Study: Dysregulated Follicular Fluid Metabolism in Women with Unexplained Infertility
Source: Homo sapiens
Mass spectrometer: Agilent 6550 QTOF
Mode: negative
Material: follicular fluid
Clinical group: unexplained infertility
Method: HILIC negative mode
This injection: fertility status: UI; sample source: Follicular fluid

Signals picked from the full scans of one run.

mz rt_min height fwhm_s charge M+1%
335.9274 1.50 3.5e3 20 1 16
286.9479 1.50 3.2e3 17 - -
265.8490 1.50 3.1e3 27 - -
572.1162 1.50 3.1e3 14 - -
795.0092 1.50 3.0e3 17 - -
753.0235 1.50 2.8e3 13 - -
427.1001 1.50 2.4e3 17 - -
296.9777 1.50 2.3e3 20 - -
474.9446 1.50 2.1e3 17 - -
299.9515 1.50 2.0e3 20 - -
392.9941 1.50 2.0e3 13 - -
405.1184 1.50 1.8e3 16 - -
314.0166 1.50 1.7e3 14 - -
455.0058 1.50 1.6e3 10 - -
291.8858 1.50 1.5e3 13 - -
301.8264 1.50 1.2e3 23 - -
620.9673 1.50 1.2e3 20 - -
315.8320 1.50 1.2e3 17 - -
446.9268 1.50 1.1e3 16 - -
219.8446 1.55 4.4e4 23 1 8
257.8180 1.55 2.9e4 23 1 7
255.8212 1.55 2.9e4 23 - -
223.8387 1.55 5.8e3 23 - -
184.8752 1.55 5.0e3 27 - -
217.8493 1.55 2.9e3 23 - -
292.8929 1.55 2.7e3 26 - -
183.0146 1.55 2.6e3 23 - -
169.8327 1.55 2.3e3 35 - -
186.8719 1.55 2.2e3 23 - -
171.8310 1.55 2.1e3 17 - -
253.8250 1.55 1.8e3 20 - -
256.8208 1.55 1.8e3 23 - -
375.8986 1.55 1.7e3 17 - -
294.8893 1.55 1.6e3 20 - -
262.8546 1.55 1.2e3 23 - -
482.9047 1.55 1.2e3 13 - -
466.9300 1.55 1.2e3 13 - -
226.9753 1.60 8.2e3 17 - -
276.9206 1.60 3.4e3 17 - -
167.8355 1.60 2.3e3 23 - -
